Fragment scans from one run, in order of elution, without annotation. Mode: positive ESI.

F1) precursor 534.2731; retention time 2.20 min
n|Product m/z|rel_int
1|147.1156|3
2|236.9759|4
3|244.9945|6
4|321.0251|4
5|377.0938|21
6|433.1552|100
7|439.1353|6
8|474.2477|8
9|489.2188|5
10|493.2198|8
11|534.2737|56

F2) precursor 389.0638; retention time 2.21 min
n|Product m/z|rel_int
1|116.9688|36
2|134.9792|5
3|195.0363|100
4|371.0540|17
5|389.0636|5

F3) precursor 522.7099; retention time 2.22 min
n|Product m/z|rel_int
1|104.1083|10
2|104.1208|5
3|124.9987|8
4|184.0721|100
5|468.3955|32
6|486.4118|27
7|504.3459|22
8|504.4119|65
9|505.4204|11

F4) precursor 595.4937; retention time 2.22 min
n|Product m/z|rel_int
1|155.1186|3
2|184.0764|12
3|217.0137|5
4|289.0662|6
5|375.3649|5
6|399.9356|5
7|401.1944|100
8|405.3727|11
9|405.4001|4
10|435.3702|4
11|463.3820|7
12|475.2655|8
13|535.1962|8
14|535.3036|4
15|535.3582|4
16|535.4741|6
17|537.3811|4
18|554.4674|10
19|559.4708|24
20|559.4985|4
21|560.4834|13
22|562.3274|6
23|577.4866|71
24|595.4875|57

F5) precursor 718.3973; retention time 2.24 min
n|Product m/z|rel_int
1|184.0736|37
2|506.3624|8
3|524.3710|100
4|658.2445|4
5|658.2912|3
6|658.3976|4
7|677.4047|4
8|718.3914|24

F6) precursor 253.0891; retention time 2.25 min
n|Product m/z|rel_int
1|59.0644|43
2|116.9688|83
3|134.9787|6
4|152.9902|4
5|195.0361|100
6|253.0886|10

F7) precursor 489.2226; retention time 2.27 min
n|Product m/z|rel_int
1|146.8730|2
2|147.0198|4
3|148.8881|8
4|232.9845|37
5|250.9939|6
6|294.9963|19
7|295.2005|2
8|387.1183|2
9|429.0124|4
10|433.1575|6
11|471.0145|2
12|489.2245|100

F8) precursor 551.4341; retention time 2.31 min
n|Product m/z|rel_int
1|184.0745|19
2|185.0791|8
3|232.9855|11
4|233.9798|9
5|295.1941|100
6|313.2100|7
7|341.3113|4
8|487.2771|5
9|491.2226|24
10|491.2513|3
11|533.4459|4
12|551.4407|86

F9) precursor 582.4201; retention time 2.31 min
n|Product m/z|rel_int
1|184.0734|12
2|506.3584|6
3|524.3704|100
4|582.4190|11

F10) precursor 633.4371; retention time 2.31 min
n|Product m/z|rel_int
1|195.0336|5
2|295.1908|11
3|299.1401|15
4|439.3174|4
5|513.1993|4
6|548.3911|5
7|573.2121|4
8|573.4174|100
9|573.4521|11
10|615.1752|3
11|615.4429|3
12|615.4602|5
13|616.1692|3
14|631.4365|5
15|633.4442|78

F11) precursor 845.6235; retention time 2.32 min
n|Product m/z|rel_int
1|184.0715|5
2|546.3762|2
3|589.1907|4
4|650.4294|3
5|651.4484|37
6|785.4152|13
7|842.9514|4
8|845.6216|100

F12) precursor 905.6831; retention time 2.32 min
n|Product m/z|rel_int
1|547.3593|11
2|649.4135|5
3|802.4382|7
4|845.4670|6
5|845.6238|100

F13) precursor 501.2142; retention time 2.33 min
n|Product m/z|rel_int
1|279.1160|14
2|321.0310|20
3|335.1862|5
4|377.0846|6
5|377.1079|22
6|433.1521|100
7|445.5185|6
8|501.2141|93

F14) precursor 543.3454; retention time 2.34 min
n|Product m/z|rel_int
1|86.0984|2
2|104.1077|9
3|125.0012|1
4|136.9313|1
5|162.9464|2
6|184.0710|1
7|192.9556|1
8|240.1003|2
9|316.9495|1
10|323.2276|2
11|341.3081|4
12|346.9571|1
13|447.2169|3
14|459.2276|4
15|477.2364|1
16|503.2570|1
17|506.3006|3
18|506.3608|14
19|513.8149|4
20|541.6142|1
21|543.3458|100

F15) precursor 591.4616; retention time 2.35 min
n|Product m/z|rel_int
1|59.0693|2
2|86.0984|2
3|232.9876|2
4|339.2464|19
5|342.3011|5
6|342.3155|2
7|401.3531|4
8|419.3499|3
9|429.2464|3
10|488.2943|5
11|490.2304|1
12|531.3771|4
13|550.2822|1
14|555.4464|3
15|573.4490|18
16|574.3930|3
17|574.4586|6
18|591.4606|100

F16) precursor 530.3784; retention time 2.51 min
n|Product m/z|rel_int
1|279.9472|6
2|303.2256|3
3|337.2334|3
4|341.3036|5
5|427.2742|12
6|445.3341|2
7|471.1785|18
8|471.3098|37
9|489.1945|27
10|530.3829|100

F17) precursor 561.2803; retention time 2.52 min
n|Product m/z|rel_int
1|59.0632|24
2|136.9329|3
3|217.0206|2
4|459.2164|14
5|459.2299|5
6|501.2608|1
7|501.3019|1
8|501.3651|4
9|520.2728|32
10|520.2932|5
11|520.3248|4
12|561.2886|100

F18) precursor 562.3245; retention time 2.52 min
n|Product m/z|rel_int
1|59.0635|7
2|104.1067|1
3|460.2229|3
4|503.2564|12
5|562.3233|100

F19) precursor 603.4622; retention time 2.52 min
n|Product m/z|rel_int
1|203.1424|4
2|219.1746|19
3|320.1987|3
4|321.2108|100
5|339.2239|12
6|603.4665|70

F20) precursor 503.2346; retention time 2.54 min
n|Product m/z|rel_int
1|146.8756|6
2|147.0184|17
3|175.0277|6
4|195.0395|9
5|232.9809|21
6|250.9961|10
7|321.0301|80
8|341.3018|6
9|377.0887|100
10|433.1518|11
11|433.1727|3
12|433.1874|6
13|442.9850|3
14|503.2310|62

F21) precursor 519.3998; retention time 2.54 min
n|Product m/z|rel_int
1|239.1583|72
2|369.2853|22
3|460.2497|100
4|465.3859|25
5|501.4056|78

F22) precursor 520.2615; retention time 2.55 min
n|Product m/z|rel_int
1|129.0263|6
2|136.9314|10
3|147.0247|20
4|184.0704|5
5|321.0258|44
6|377.0892|76
7|433.1559|21
8|433.1742|12
9|459.2087|26
10|459.2244|67
11|479.2007|100
12|497.2071|33
13|503.2377|94
14|503.2694|13

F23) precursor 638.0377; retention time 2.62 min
n|Product m/z|rel_int
1|147.1171|3
2|337.0255|17
3|338.0276|3
4|393.0869|13
5|394.0918|3
6|469.1176|8
7|470.1180|4
8|525.1830|35
9|526.1836|21
10|581.2415|100
11|582.2473|77
12|635.2832|4

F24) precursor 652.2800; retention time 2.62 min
n|Product m/z|rel_int
1|184.0730|100
2|526.1785|42
3|579.2220|22
4|581.2557|89
5|637.3028|93

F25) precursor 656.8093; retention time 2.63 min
n|Product m/z|rel_int
1|525.1852|11
2|526.1851|5
3|527.1887|11
4|581.2415|39
5|582.2415|12
6|583.2504|30
7|637.3046|99
8|638.3121|5
9|639.3114|100
10|654.3325|9
11|656.8083|25

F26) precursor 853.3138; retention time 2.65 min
n|Product m/z|rel_int
1|217.0181|35
2|659.2875|70
3|853.3181|100

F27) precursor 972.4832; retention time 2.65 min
n|Product m/z|rel_int
1|581.2431|16
2|637.3058|100
3|654.3329|27
4|972.4841|23

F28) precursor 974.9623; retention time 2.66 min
n|Product m/z|rel_int
1|581.2417|18
2|637.3057|100
3|638.3066|7
4|639.3124|5
5|654.3309|16
6|659.2891|78
7|966.4433|5
8|974.9551|90

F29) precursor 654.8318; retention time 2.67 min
n|Product m/z|rel_int
1|337.0241|4
2|393.0859|4
3|525.1793|13
4|581.2422|48
5|582.2462|10
6|637.3055|100
7|638.3086|32

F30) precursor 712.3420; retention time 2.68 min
n|Product m/z|rel_int
1|184.0714|5
2|525.1811|9
3|529.3845|7
4|581.2419|38
5|581.2791|4
6|637.3032|100
7|638.3032|14
8|712.3344|44

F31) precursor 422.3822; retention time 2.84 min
n|Product m/z|rel_int
1|71.0905|3
2|89.0619|9
3|133.0861|12
4|151.0978|22
5|151.1140|4
6|257.2500|4
7|319.2868|100
8|319.3108|4
9|321.2119|10
10|405.2564|4
11|405.3563|23
12|405.3769|4
13|422.3832|40

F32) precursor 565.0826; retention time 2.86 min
n|Product m/z|rel_int
1|195.0363|23
2|268.9507|3
3|310.9973|5
4|329.0079|13
5|371.0541|100
6|565.0817|7

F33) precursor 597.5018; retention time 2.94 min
n|Product m/z|rel_int
1|59.0667|7
2|281.2466|31
3|299.2634|32
4|423.4202|13
5|455.1243|7
6|455.1473|97
7|537.3224|22
8|561.4907|7
9|562.4888|30
10|579.4988|100

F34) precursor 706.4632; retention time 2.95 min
n|Product m/z|rel_int
1|184.0717|13
2|184.0831|9
3|706.4668|100

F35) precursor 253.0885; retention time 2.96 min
n|Product m/z|rel_int
1|59.0645|46
2|88.9376|3
3|114.9528|4
4|116.9688|73
5|134.9788|6
6|195.0367|100
7|253.0900|12

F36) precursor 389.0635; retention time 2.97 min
n|Product m/z|rel_int
1|116.9689|28
2|134.9794|6
3|195.0364|100
4|371.0551|22
5|389.0629|7

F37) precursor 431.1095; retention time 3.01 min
n|Product m/z|rel_int
1|116.9668|28
2|177.0255|7
3|195.0362|58
4|195.0615|4
5|237.0839|100
6|431.1137|26

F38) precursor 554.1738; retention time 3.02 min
n|Product m/z|rel_int
1|73.0512|8
2|207.0335|8
3|223.0614|26
4|266.9977|23
5|267.0212|4
6|281.0529|38
7|297.0850|8
8|355.0727|65
9|355.1208|6
10|371.1029|100
11|519.1357|3
12|537.1463|16
13|554.1749|9

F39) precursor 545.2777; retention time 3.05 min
n|Product m/z|rel_int
1|165.0314|6
2|165.0459|6
3|183.0431|24
4|228.9993|8
5|229.0069|18
6|379.0988|12
7|435.1690|100
8|545.2796|57

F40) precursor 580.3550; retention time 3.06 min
n|Product m/z|rel_int
1|116.9685|11
2|116.9841|3
3|195.0355|100
4|562.4839|4
5|580.3560|10

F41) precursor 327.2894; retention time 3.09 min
n|Product m/z|rel_int
1|83.0922|2
2|95.0891|5
3|197.1049|7
4|215.0274|8
5|310.1797|18
6|327.2891|100

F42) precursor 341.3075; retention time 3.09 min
n|Product m/z|rel_int
1|57.0717|5
2|59.0657|36
3|85.0675|25
4|123.1214|27
5|133.1028|24
6|153.0697|15
7|165.0712|16
8|196.9366|17
9|263.2440|20
10|281.2422|59
11|281.2618|17
12|323.2278|100
13|341.3032|65

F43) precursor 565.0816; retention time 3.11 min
n|Product m/z|rel_int
1|195.0354|21
2|310.9984|5
3|329.0085|13
4|371.0535|100
5|565.0834|10

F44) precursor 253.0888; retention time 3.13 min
n|Product m/z|rel_int
1|59.0642|42
2|116.9687|74
3|134.9790|6
4|195.0357|100
5|253.0889|10

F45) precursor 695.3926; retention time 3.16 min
n|Product m/z|rel_int
1|59.0646|7
2|184.0732|11
3|217.0174|6
4|351.3099|58
5|351.3393|4
6|411.0336|62
7|579.5314|7
8|579.5602|3
9|580.5364|54
10|635.3619|4
11|635.4617|20
12|695.3899|100

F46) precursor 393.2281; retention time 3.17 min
n|Product m/z|rel_int
1|115.0759|8
2|149.0238|65
3|167.0326|8
4|217.0185|46
5|217.1110|3
6|261.1538|3
7|306.9259|25
8|350.9986|8
9|351.3117|15
10|352.3111|100
11|376.2643|23

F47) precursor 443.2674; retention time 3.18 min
n|Product m/z|rel_int
1|308.2476|3
2|309.2101|100
3|323.2239|21
4|327.2248|10
5|383.2389|8
6|383.2586|4
7|443.2690|87

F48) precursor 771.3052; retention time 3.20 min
n|Product m/z|rel_int
1|324.9066|7
2|427.0114|100
3|445.0233|11
4|487.0293|6
5|679.2559|29
6|711.2793|45
7|753.2916|11
8|771.3102|50

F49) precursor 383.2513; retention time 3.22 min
n|Product m/z|rel_int
1|323.2263|100
2|324.2326|3
3|341.2366|5
4|383.2530|29

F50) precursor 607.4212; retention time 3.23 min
n|Product m/z|rel_int
1|165.0911|52
2|323.2260|24
3|323.2495|6
4|413.0493|5
5|431.3866|100
6|571.2209|6
7|602.3541|3
8|607.4233|15

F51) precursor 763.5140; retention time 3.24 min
n|Product m/z|rel_int
1|184.0769|1
2|309.2124|12
3|309.2377|2
4|383.2483|7
5|401.2596|7
6|419.2271|8
7|475.2986|2
8|569.2772|2
9|569.3294|1
10|580.4127|3
11|635.4897|9
12|635.5142|4
13|653.4987|12
14|653.5435|2
15|703.2142|1
16|704.3986|2
17|705.4791|3
18|719.5557|1
19|722.4509|5
20|727.5356|19
21|727.5670|1
22|763.5179|100

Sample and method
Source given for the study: Homo sapiens/Rattus norvegicus
Method: QTOF positive mode
Data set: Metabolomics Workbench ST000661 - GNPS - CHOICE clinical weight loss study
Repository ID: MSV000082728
